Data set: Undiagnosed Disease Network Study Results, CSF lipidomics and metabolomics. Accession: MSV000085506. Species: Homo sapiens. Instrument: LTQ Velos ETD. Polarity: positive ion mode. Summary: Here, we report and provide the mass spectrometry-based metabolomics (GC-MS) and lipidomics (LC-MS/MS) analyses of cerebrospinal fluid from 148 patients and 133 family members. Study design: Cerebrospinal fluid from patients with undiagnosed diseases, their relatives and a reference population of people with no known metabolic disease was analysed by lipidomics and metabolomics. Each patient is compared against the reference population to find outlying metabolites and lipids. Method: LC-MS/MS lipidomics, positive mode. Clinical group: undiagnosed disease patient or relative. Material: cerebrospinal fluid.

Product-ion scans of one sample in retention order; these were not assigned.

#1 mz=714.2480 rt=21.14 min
above 50% of base peak: 237.003
5-20%: 206.956, 311.035, 355.002, 371.022, 385.023, 445.003, 459.018
below 5%: 222.989, 428.992, 533.010

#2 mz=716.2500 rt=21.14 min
above 50% of base peak: 237.079
20-50%: 238.080, 239.076
below 5%: 221.084, 311.098, 312.099, 313.095

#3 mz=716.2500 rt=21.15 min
above 50% of base peak: 237.055
20-50%: 238.044, 239.025
5-20%: 207.040, 311.055, 312.046, 313.068, 355.009, 370.991, 373.060, 387.050, 447.105
below 5%: 223.127, 357.031, 372.106, 385.069, 386.063, 445.091, 460.230, 461.096, 535.158, 609.109

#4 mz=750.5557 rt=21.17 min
above 50% of base peak: 183.960, 663.559
5-20%: 185.115, 495.435, 607.386, 625.465, 626.572, 665.058, 676.529, 707.571, 732.622, 734.615
below 5%: 186.104, 272.977, 390.214, 450.210, 496.320, 606.540, 643.483, 675.610, 715.796, 733.802

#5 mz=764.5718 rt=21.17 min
above 50% of base peak: 102.127

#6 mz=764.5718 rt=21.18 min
above 50% of base peak: 746.312, 747.318
20-50%: 378.236, 404.283
5-20%: 184.085, 387.250, 601.695, 631.498, 644.514, 663.543, 679.173, 680.346, 699.292, 704.528, 706.596, 720.445, 721.627, 728.717, 729.588, 748.386, 755.071, 756.496

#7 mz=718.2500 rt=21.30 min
above 50% of base peak: 183.998
5-20%: 237.031, 238.084, 239.124, 478.251, 699.578, 700.499
below 5%: 240.098, 241.067, 297.161, 313.162, 481.312, 537.301, 577.576, 593.570, 657.524, 658.540, 659.411, 682.501

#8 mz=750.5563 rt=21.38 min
above 50% of base peak: 663.286, 676.436, 691.428, 732.494
20-50%: 184.005, 364.194, 675.311, 687.212, 690.466, 692.484, 731.629, 733.561
5-20%: 590.442, 609.473, 613.897, 625.473, 662.131, 665.366, 689.706, 705.551, 707.538, 713.836

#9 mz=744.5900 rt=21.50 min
above 50% of base peak: 183.937
5-20%: 504.261, 603.547, 684.447, 685.425, 726.627
below 5%: 480.318, 523.376, 686.350, 709.494, 725.620, 727.478

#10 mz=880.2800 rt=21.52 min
above 50% of base peak: 237.079
20-50%: 238.080, 239.076
5-20%: 311.098
below 5%: 163.060, 207.068, 223.064, 313.095

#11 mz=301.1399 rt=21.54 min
above 50% of base peak: 241.223, 283.127
20-50%: 109.089, 152.880, 189.012, 213.234, 225.082, 245.057, 255.067, 265.138, 299.334
5-20%: 88.123, 94.072, 144.037, 149.072, 177.951, 193.098, 212.157, 218.931, 263.290, 269.149, 284.265

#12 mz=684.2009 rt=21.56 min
above 50% of base peak: 341.017, 355.070, 359.028
20-50%: 149.045, 221.084, 225.043, 429.088
5-20%: 147.066, 207.032, 223.064, 239.095, 266.999, 281.051, 285.010, 299.061, 400.984, 475.003
below 5%: 167.055, 295.103, 415.037, 418.996, 489.056

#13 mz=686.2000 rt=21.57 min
above 50% of base peak: 221.084, 341.018, 342.018, 343.015, 355.070, 357.067, 359.028, 361.026
20-50%: 149.045, 223.080, 225.043, 285.009, 356.071, 360.029, 402.982, 429.088, 431.086
5-20%: 239.095, 281.051, 283.047, 299.062, 430.088

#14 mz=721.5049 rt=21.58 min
above 50% of base peak: 184.010
20-50%: 661.431, 703.497
5-20%: 185.147, 702.532
below 5%: 411.131, 499.418, 591.443, 611.330, 631.468, 633.373, 635.898, 636.915, 639.589, 662.552, 663.533, 675.575, 685.715, 686.349, 694.567, 704.635

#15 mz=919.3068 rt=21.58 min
above 50% of base peak: 146.982, 309.279, 310.283, 482.292, 651.532, 700.467, 775.526
20-50%: 100.864, 101.862, 107.988, 111.847, 120.010, 155.006, 218.231, 389.974, 427.038, 593.333, 627.094, 629.535, 635.830, 639.910

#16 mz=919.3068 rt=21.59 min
above 50% of base peak: 834.471
20-50%: 700.460
5-20%: 309.246, 310.327, 482.277, 588.185, 701.425, 734.663, 782.541, 783.813, 833.649, 855.346, 855.974, 856.604, 858.655, 859.459, 860.499, 861.581, 882.867, 900.732, 901.645
below 5%: 775.623

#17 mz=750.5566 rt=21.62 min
above 50% of base peak: 184.073
20-50%: 185.077, 186.077
5-20%: 139.994, 333.676, 436.169, 655.588
below 5%: 99.942, 111.046, 192.806, 201.778, 702.370

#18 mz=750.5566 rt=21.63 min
above 50% of base peak: 183.960, 185.111, 663.379
20-50%: 186.121, 665.183, 689.592, 690.500, 707.559, 731.930, 732.644, 733.606
5-20%: 371.266, 607.383, 652.676, 666.116, 687.279, 691.880, 692.823, 706.717, 714.682, 715.680, 740.976

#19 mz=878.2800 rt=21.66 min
above 50% of base peak: 829.201
20-50%: 237.076
5-20%: 607.135, 828.589
below 5%: 311.109, 827.630

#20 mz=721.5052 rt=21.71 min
above 50% of base peak: 184.073
5-20%: 99.085, 180.151, 207.101, 210.125, 214.989, 463.322, 549.315, 643.613

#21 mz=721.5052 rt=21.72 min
above 50% of base peak: 183.996, 661.403, 694.600, 703.687, 704.524
20-50%: 387.148, 531.358, 549.408, 591.316, 636.411, 647.426, 663.321, 685.477, 702.835
5-20%: 185.027, 437.250, 543.711, 581.606, 589.309, 597.603, 665.407, 675.237

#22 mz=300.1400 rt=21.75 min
above 50% of base peak: 282.344, 283.244
20-50%: 156.201, 212.209, 220.201, 240.139, 241.296, 265.997
5-20%: 114.103, 117.845, 138.101, 185.092, 198.233, 242.179, 245.080, 247.178, 250.184, 256.314, 259.037, 264.196, 265.177, 281.083

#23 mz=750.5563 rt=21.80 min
above 50% of base peak: 707.451
5-20%: 412.247, 609.468, 627.637, 663.352, 732.501, 733.429
below 5%: 163.949, 414.273, 459.292, 587.537, 652.612, 664.801, 672.582, 687.503, 689.459, 690.592, 692.512, 708.135, 713.864, 715.180, 731.620

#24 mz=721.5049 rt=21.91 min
above 50% of base peak: 703.567, 721.499
20-50%: 184.057, 661.604, 673.570
5-20%: 239.160, 433.336, 465.334, 483.387, 545.488, 589.316, 591.443, 636.540, 660.861, 663.385, 674.651, 675.534, 685.629, 691.670, 694.618, 702.681, 704.535

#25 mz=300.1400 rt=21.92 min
above 50% of base peak: 283.291
20-50%: 110.097, 225.243, 239.191, 243.228, 259.301, 264.323, 265.253
5-20%: 124.064, 137.134, 152.103, 170.082, 202.245, 203.156, 205.077, 211.901, 224.212, 226.180, 239.914, 240.946, 245.156, 253.264

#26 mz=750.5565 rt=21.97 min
above 50% of base peak: 625.609, 626.562, 707.428
20-50%: 663.464, 732.603
5-20%: 262.131, 412.216, 570.528, 624.603, 665.186, 687.061, 689.517, 690.502, 692.481, 715.608, 731.721, 733.486
below 5%: 609.524, 627.442, 674.567, 714.517, 723.888

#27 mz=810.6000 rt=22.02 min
above 50% of base peak: 146.982, 627.532, 751.524, 810.598
20-50%: 605.551, 628.535, 752.528
5-20%: 184.073, 606.554
below 5%: 467.254, 629.541, 753.535

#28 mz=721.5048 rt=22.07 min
above 50% of base peak: 184.073
20-50%: 617.475
5-20%: 96.895, 96.996, 113.944, 185.076, 228.085, 236.045, 243.165, 267.295, 309.835, 328.257, 433.333, 437.473, 465.354, 465.463, 482.991, 585.484, 590.590, 624.386, 710.451

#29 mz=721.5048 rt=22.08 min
above 50% of base peak: 661.405, 703.566
20-50%: 184.011, 465.238, 663.325, 673.506, 704.450
5-20%: 293.058, 433.242, 477.322, 483.223, 491.366, 515.231, 551.445, 598.512, 636.364, 647.441, 665.161, 674.526, 675.582, 694.600, 702.656

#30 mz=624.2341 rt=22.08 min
above 50% of base peak: 221.084, 225.043
20-50%: 149.045, 207.032, 239.095, 281.051, 295.103
5-20%: 147.066, 299.061, 355.069, 369.121
below 5%: 167.055, 209.011, 313.113, 341.017, 359.028

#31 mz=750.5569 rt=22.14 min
above 50% of base peak: 625.581, 707.473
20-50%: 626.635, 663.442, 731.862, 732.615, 733.673
5-20%: 414.319, 560.117, 569.598, 609.497, 624.620, 664.465, 687.253, 690.613, 692.499, 706.803, 714.576, 715.624
below 5%: 439.215, 620.363, 691.555

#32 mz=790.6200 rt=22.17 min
above 50% of base peak: 184.026
20-50%: 185.035
5-20%: 186.017
below 5%: 760.560

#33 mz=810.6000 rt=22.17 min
above 50% of base peak: 146.982, 627.531, 751.523, 810.597
20-50%: 605.550
5-20%: 184.073
below 5%: 467.253, 626.572, 750.565

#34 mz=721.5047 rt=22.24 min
above 50% of base peak: 184.073
20-50%: 580.537
5-20%: 181.082, 279.714, 317.255, 341.852, 350.113, 391.808, 427.772, 529.641, 529.686, 667.473, 681.444

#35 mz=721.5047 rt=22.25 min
above 50% of base peak: 580.638, 661.426, 703.590
20-50%: 663.540, 665.438, 685.540, 694.715, 702.568, 704.598
5-20%: 183.981, 425.469, 465.323, 573.363, 579.858, 591.356, 636.271, 647.491, 659.650, 662.609, 675.462, 686.547, 693.787

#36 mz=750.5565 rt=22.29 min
above 50% of base peak: 625.572, 626.576
5-20%: 146.982, 154.122, 159.896, 229.953, 347.847, 394.260, 563.330, 613.322, 624.566, 721.561
below 5%: 323.240, 580.914

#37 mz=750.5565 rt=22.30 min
above 50% of base peak: 625.550
20-50%: 626.557
5-20%: 609.548, 624.646, 663.637, 665.441, 687.430, 690.415, 692.391, 707.557, 715.042, 723.507, 731.738, 732.608, 733.578
below 5%: 578.399, 588.828, 607.310, 652.535, 662.943, 671.640, 689.544

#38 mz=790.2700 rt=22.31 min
above 50% of base peak: 237.079
20-50%: 184.073, 238.080, 239.076
below 5%: 185.077, 221.085, 223.064, 311.098, 313.095

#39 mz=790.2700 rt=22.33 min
above 50% of base peak: 237.020
20-50%: 238.030, 239.024
5-20%: 183.964, 206.979, 311.043, 312.133, 313.103, 355.015, 371.106, 373.074, 387.037, 447.038, 461.153, 609.011
below 5%: 209.036, 223.034, 356.983, 372.127, 431.094, 535.115, 683.197

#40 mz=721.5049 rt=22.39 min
above 50% of base peak: 184.073
20-50%: 123.042, 144.093, 146.996, 169.116, 234.001, 313.875, 372.172, 450.110, 465.358, 523.652, 605.374, 661.440, 674.496

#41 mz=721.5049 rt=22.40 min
above 50% of base peak: 661.402, 703.498
20-50%: 636.076, 685.353, 694.514, 702.755, 704.503
5-20%: 373.116, 385.286, 515.161, 531.268, 589.422, 591.297, 603.533, 633.506, 647.364, 658.498, 660.453, 662.272, 663.238, 665.428, 686.397

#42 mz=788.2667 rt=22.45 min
above 50% of base peak: 184.014, 237.020
5-20%: 184.950, 207.080, 311.109, 355.040, 371.032, 385.085, 428.977, 445.054, 459.041, 532.961, 769.682, 770.680
below 5%: 222.996, 280.994, 341.012, 607.145, 681.158, 727.562, 771.473

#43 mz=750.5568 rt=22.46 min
above 50% of base peak: 626.584
20-50%: 146.982
5-20%: 139.040, 153.872, 167.026, 221.095, 270.711, 341.352, 341.961, 348.699, 405.469, 551.338, 625.565, 685.229

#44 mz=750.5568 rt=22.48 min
above 50% of base peak: 626.573
20-50%: 663.396, 732.593
5-20%: 625.557, 665.242, 687.283, 689.548, 690.435, 691.599, 692.318, 707.311, 714.840, 720.222, 731.564, 733.589, 741.654
below 5%: 493.561, 544.293, 609.460, 666.084, 706.350, 738.970

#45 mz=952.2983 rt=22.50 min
above 50% of base peak: 903.143
5-20%: 237.005, 681.032, 902.264
below 5%: 311.015, 607.073

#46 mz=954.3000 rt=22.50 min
above 50% of base peak: 237.079
20-50%: 238.080
5-20%: 223.064, 239.076, 311.098
below 5%: 163.060, 207.069

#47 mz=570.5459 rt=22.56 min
above 50% of base peak: 272.309, 570.545
20-50%: 225.181, 254.311, 299.294
5-20%: 123.073, 135.057, 137.091, 149.092, 328.356, 496.594
below 5%: 121.029, 125.077, 136.035, 151.098, 158.137, 163.120, 172.181, 207.247, 273.146, 283.259, 514.522

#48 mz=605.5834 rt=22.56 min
above 50% of base peak: 299.260, 346.354, 570.544, 588.493
5-20%: 569.644
below 5%: 300.214

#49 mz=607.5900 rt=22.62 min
above 50% of base peak: 495.265
20-50%: 439.202, 551.331
5-20%: 120.052, 136.038, 137.079, 240.785, 241.004, 273.857, 299.257, 301.270, 304.378, 309.188, 333.786, 347.336, 348.342, 357.049, 358.795, 425.884, 524.860, 567.800, 572.550

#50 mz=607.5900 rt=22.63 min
above 50% of base peak: 572.487, 590.390
20-50%: 299.193, 300.179, 301.179, 347.271, 348.271, 551.204
5-20%: 346.264, 571.571
below 5%: 495.221, 570.493

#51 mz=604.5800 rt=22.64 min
above 50% of base peak: 299.258, 345.327, 569.540
5-20%: 95.085, 150.971, 151.105, 185.161, 201.888

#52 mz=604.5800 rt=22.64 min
above 50% of base peak: 299.249, 345.306, 569.465, 587.496
5-20%: 586.588
below 5%: 300.183, 344.315

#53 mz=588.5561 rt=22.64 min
above 50% of base peak: 299.181, 346.285, 570.479
20-50%: 569.527
5-20%: 225.115, 243.174, 272.241, 290.259, 300.209, 345.311
below 5%: 254.224, 271.250, 328.256, 568.526

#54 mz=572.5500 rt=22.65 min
above 50% of base peak: 225.170, 272.299, 273.299
20-50%: 226.179, 254.272, 255.303, 299.291, 300.255, 329.310
5-20%: 121.046, 123.043, 135.035, 136.055, 137.084, 149.153, 150.079, 151.089, 172.168, 274.259, 328.291, 497.521
below 5%: 158.158

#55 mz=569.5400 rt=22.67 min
above 50% of base peak: 272.294
20-50%: 225.185, 254.296
5-20%: 135.035, 137.060, 149.057, 207.226, 299.270, 328.352, 496.463
below 5%: 121.034, 123.052, 125.018, 151.086, 158.150, 163.203, 172.122, 283.320, 514.527

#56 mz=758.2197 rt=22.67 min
above 50% of base peak: 149.045, 221.084, 281.051, 299.061, 341.017, 415.037
20-50%: 225.043, 355.070, 359.028
5-20%: 147.066, 167.055, 207.032, 239.095, 266.999, 285.009, 326.966, 344.976, 400.985, 429.088, 475.003
below 5%: 223.065, 295.102

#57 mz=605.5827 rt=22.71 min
above 50% of base peak: 571.541, 589.516
20-50%: 299.257, 300.278, 346.304, 347.330
5-20%: 570.570, 588.796

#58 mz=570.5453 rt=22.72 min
above 50% of base peak: 225.124, 272.239
20-50%: 254.245, 273.238, 299.212, 328.280
5-20%: 123.062, 135.076, 137.028, 148.971, 226.150, 255.233, 300.217, 496.470
below 5%: 121.001, 151.076, 158.129, 163.131, 207.149, 271.294, 329.289, 497.549

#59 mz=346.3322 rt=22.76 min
above 50% of base peak: 254.290, 272.288
20-50%: 135.041
5-20%: 81.109, 96.051, 97.085, 120.998, 149.081, 158.205, 253.306, 328.370
below 5%: 93.045, 107.147, 109.047, 111.125, 114.138, 137.109, 154.151, 163.181, 167.185, 168.148, 172.171

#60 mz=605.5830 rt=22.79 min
above 50% of base peak: 299.211, 346.279, 570.524, 588.461
below 5%: 300.296, 345.319, 569.629

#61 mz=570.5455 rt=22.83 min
above 50% of base peak: 225.124, 272.199
20-50%: 254.231, 299.173, 328.305
5-20%: 122.991, 134.928, 148.975, 151.036, 271.219, 496.524, 553.498
below 5%: 121.096, 135.906, 137.035, 158.107, 163.144, 207.163, 273.140, 371.205, 551.781, 552.820

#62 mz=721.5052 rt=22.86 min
above 50% of base peak: 201.759, 255.727, 271.112, 314.033, 359.309, 371.160, 374.746, 411.921, 541.443, 628.212, 661.443, 688.940, 692.878
20-50%: 95.084

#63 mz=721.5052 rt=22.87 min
above 50% of base peak: 661.440, 703.494
20-50%: 591.297, 685.329, 686.601, 704.565
5-20%: 531.447, 595.120, 605.276, 633.333, 635.774, 636.514, 637.124, 647.156, 660.750, 662.345, 663.356, 665.381, 675.539, 694.503, 702.499, 712.034
